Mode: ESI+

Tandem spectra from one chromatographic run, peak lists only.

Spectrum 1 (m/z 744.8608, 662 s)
150.131 (30)
158.966 (64)
200.954 (75)
226.957 (71)
265.968 (40)
270.980 (34)
301.230 (27)
336.932 (83)
362.934 (62)
404.919 (100)
472.909 (42)
517.917 (27)
742.603 (31)
744.862 (29)

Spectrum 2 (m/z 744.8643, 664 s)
158.970 (45)
200.955 (100)
226.955 (52)
243.943 (26)
265.961 (65)
270.981 (58)
336.932 (48)
353.120 (26)
362.934 (52)
404.922 (56)
472.914 (34)
474.965 (28)
525.859 (32)
542.310 (28)

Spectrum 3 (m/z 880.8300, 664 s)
226.956 (66)
265.968 (48)
294.932 (49)
362.931 (100)
430.920 (79)
472.909 (71)
474.939 (50)
537.909 (74)
541.902 (47)
566.894 (51)
605.904 (50)
608.898 (58)
676.884 (58)
809.506 (47)

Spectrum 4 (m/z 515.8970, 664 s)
107.966 (20)
135.059 (25)
158.965 (100)
174.945 (23)
226.955 (80)
235.134 (19)
243.940 (27)
243.961 (26)
293.154 (20)
315.007 (21)
381.290 (30)
450.241 (27)
454.830 (24)
513.421 (27)

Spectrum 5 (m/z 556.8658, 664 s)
135.004 (54)
158.964 (39)
160.971 (39)
199.140 (40)
207.962 (42)
219.055 (48)
226.955 (100)
228.964 (44)
230.929 (42)
240.918 (39)
298.938 (48)
308.907 (60)
330.894 (77)
380.886 (40)

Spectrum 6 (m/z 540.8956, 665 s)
90.979 (24)
129.991 (21)
130.994 (24)
135.006 (100)
150.131 (27)
197.978 (32)
199.964 (22)
200.012 (28)
200.956 (91)
226.951 (42)
270.982 (22)
344.870 (26)
475.401 (29)
538.327 (29)

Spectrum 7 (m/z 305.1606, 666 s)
91.055 (19)
178.161 (22)
207.996 (44)
212.240 (30)
213.244 (29)
236.139 (36)
261.129 (35)
294.088 (21)
303.157 (33)
305.162 (100)

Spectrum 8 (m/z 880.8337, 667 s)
151.147 (42)
200.959 (41)
217.105 (35)
226.954 (100)
228.961 (35)
336.943 (95)
402.939 (35)
473.901 (41)
540.888 (37)
666.870 (36)
676.339 (47)
725.764 (38)
742.561 (35)
855.864 (38)

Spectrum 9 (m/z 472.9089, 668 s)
129.989 (28)
135.008 (41)
135.064 (15)
136.114 (20)
158.969 (100)
200.953 (26)
230.937 (18)
265.979 (18)
271.994 (21)
281.149 (27)
302.897 (18)
397.124 (17)
471.258 (17)
471.325 (21)

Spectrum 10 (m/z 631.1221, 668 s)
158.965 (26)
171.947 (7)
191.107 (8)
200.960 (8)
215.143 (9)
218.931 (7)
226.954 (100)
272.293 (7)
420.890 (7)
430.930 (7)
575.338 (8)
628.532 (8)
628.692 (7)
629.436 (7)

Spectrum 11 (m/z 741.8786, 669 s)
139.154 (34)
179.110 (28)
184.081 (25)
200.957 (80)
226.957 (38)
265.965 (100)
270.316 (23)
271.024 (26)
336.931 (92)
362.938 (26)
401.943 (39)
404.915 (31)
532.837 (23)
699.451 (27)

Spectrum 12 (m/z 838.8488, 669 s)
107.966 (11)
226.955 (95)
227.954 (11)
294.945 (27)
295.941 (17)
336.937 (14)
362.931 (66)
379.923 (12)
430.920 (100)
498.907 (29)
549.821 (11)
595.771 (12)
768.589 (10)
800.562 (11)

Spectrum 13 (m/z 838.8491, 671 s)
158.968 (19)
226.953 (49)
227.956 (10)
294.941 (24)
362.930 (100)
363.939 (17)
430.919 (89)
431.918 (10)
498.898 (18)
566.895 (14)
603.803 (11)
666.834 (10)
670.859 (11)
700.746 (10)

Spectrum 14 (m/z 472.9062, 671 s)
129.989 (79)
135.006 (36)
164.087 (49)
197.975 (31)
200.954 (100)
221.142 (39)
242.949 (32)
266.968 (40)
286.042 (40)
308.129 (41)
415.188 (41)
420.864 (31)
442.237 (38)
471.275 (31)

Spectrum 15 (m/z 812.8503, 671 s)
150.129 (100)
151.131 (23)
226.954 (25)
242.934 (17)
265.968 (14)
266.957 (11)
362.935 (28)
412.261 (11)
472.915 (15)
474.946 (19)
499.926 (12)
634.880 (11)
717.770 (12)
741.791 (12)

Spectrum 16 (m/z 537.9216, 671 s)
121.159 (18)
129.986 (26)
135.006 (17)
158.965 (42)
197.983 (23)
198.997 (24)
200.954 (100)
226.957 (17)
265.965 (52)
336.933 (19)
398.899 (21)
498.335 (17)
535.330 (17)
536.321 (17)

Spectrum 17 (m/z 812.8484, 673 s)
150.130 (100)
151.132 (16)
200.964 (9)
226.954 (27)
294.935 (8)
336.936 (17)
401.947 (15)
430.922 (10)
469.933 (9)
472.904 (14)
472.938 (10)
474.950 (11)
498.898 (9)
540.885 (11)

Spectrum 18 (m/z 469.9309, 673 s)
90.979 (30)
129.988 (100)
130.017 (37)
158.966 (24)
163.074 (30)
172.116 (32)
197.982 (34)
200.959 (78)
205.179 (22)
207.130 (26)
228.044 (40)
265.960 (27)
400.873 (28)
468.298 (24)

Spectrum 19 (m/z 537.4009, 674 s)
106.966 (33)
129.989 (90)
188.980 (33)
197.974 (36)
200.955 (100)
226.953 (51)
230.929 (34)
265.966 (45)
282.331 (39)
331.081 (36)
369.214 (38)
380.894 (44)
399.213 (35)
537.394 (100)

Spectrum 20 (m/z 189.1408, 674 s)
115.054 (19)
131.040 (20)
133.075 (17)
134.098 (100)
134.960 (17)
135.107 (24)
149.118 (20)
149.140 (12)
157.079 (20)
158.088 (16)
159.098 (17)
173.105 (19)
174.114 (21)
174.132 (16)

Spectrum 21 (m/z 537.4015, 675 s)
129.989 (100)
135.002 (33)
197.982 (87)
200.954 (79)
226.956 (44)
263.250 (39)
265.967 (51)
282.278 (30)
305.177 (30)
411.223 (31)
428.249 (30)
434.891 (30)
535.809 (31)
537.400 (59)

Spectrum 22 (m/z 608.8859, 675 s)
135.004 (10)
158.967 (20)
162.942 (11)
200.954 (100)
201.960 (14)
221.924 (11)
226.952 (25)
239.965 (11)
265.964 (15)
279.083 (12)
283.262 (10)
333.090 (13)
336.935 (14)
606.408 (12)

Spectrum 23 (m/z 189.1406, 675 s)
133.091 (20)
134.018 (19)
134.098 (100)
135.111 (29)
145.078 (17)
145.094 (44)
147.105 (19)
148.116 (26)
149.123 (36)
149.142 (23)
173.118 (21)
174.116 (20)
174.135 (20)
175.143 (26)

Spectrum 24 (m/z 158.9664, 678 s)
120.083 (38)
145.078 (74)
146.082 (100)

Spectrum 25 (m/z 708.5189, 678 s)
158.968 (30)
226.960 (32)
265.965 (21)
495.272 (23)
496.279 (23)
551.332 (66)
552.333 (25)
553.350 (27)
607.395 (67)
608.398 (88)
609.417 (23)
663.461 (100)
664.462 (44)
665.466 (21)

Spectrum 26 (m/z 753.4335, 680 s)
135.005 (69)
158.970 (43)
226.951 (90)
336.922 (42)
366.902 (44)
420.223 (48)
503.895 (49)
520.837 (43)
534.879 (44)
619.525 (48)
685.440 (100)
709.384 (73)
709.461 (47)
711.390 (62)

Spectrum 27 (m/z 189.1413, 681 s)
106.907 (33)
115.056 (20)
117.057 (18)
132.083 (30)
133.089 (25)
134.095 (38)
135.107 (25)
146.093 (12)
149.121 (100)
150.129 (23)
159.094 (27)
173.113 (22)
174.108 (24)
174.126 (28)

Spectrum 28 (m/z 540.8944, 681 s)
129.989 (20)
135.004 (17)
159.048 (8)
200.955 (100)
201.967 (17)
214.965 (9)
226.952 (12)
233.109 (9)
265.966 (13)
270.986 (10)
282.314 (13)
289.164 (10)
312.342 (9)
538.588 (9)

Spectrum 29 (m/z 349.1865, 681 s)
218.040 (21)
232.065 (21)
329.168 (5)
347.162 (23)
349.187 (100)

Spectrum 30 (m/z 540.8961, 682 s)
135.002 (9)
150.131 (9)
159.113 (11)
200.954 (100)
226.954 (17)
243.936 (9)
266.096 (9)
266.971 (8)
270.974 (15)
282.314 (8)
336.933 (8)
345.240 (11)
379.191 (9)
516.427 (10)
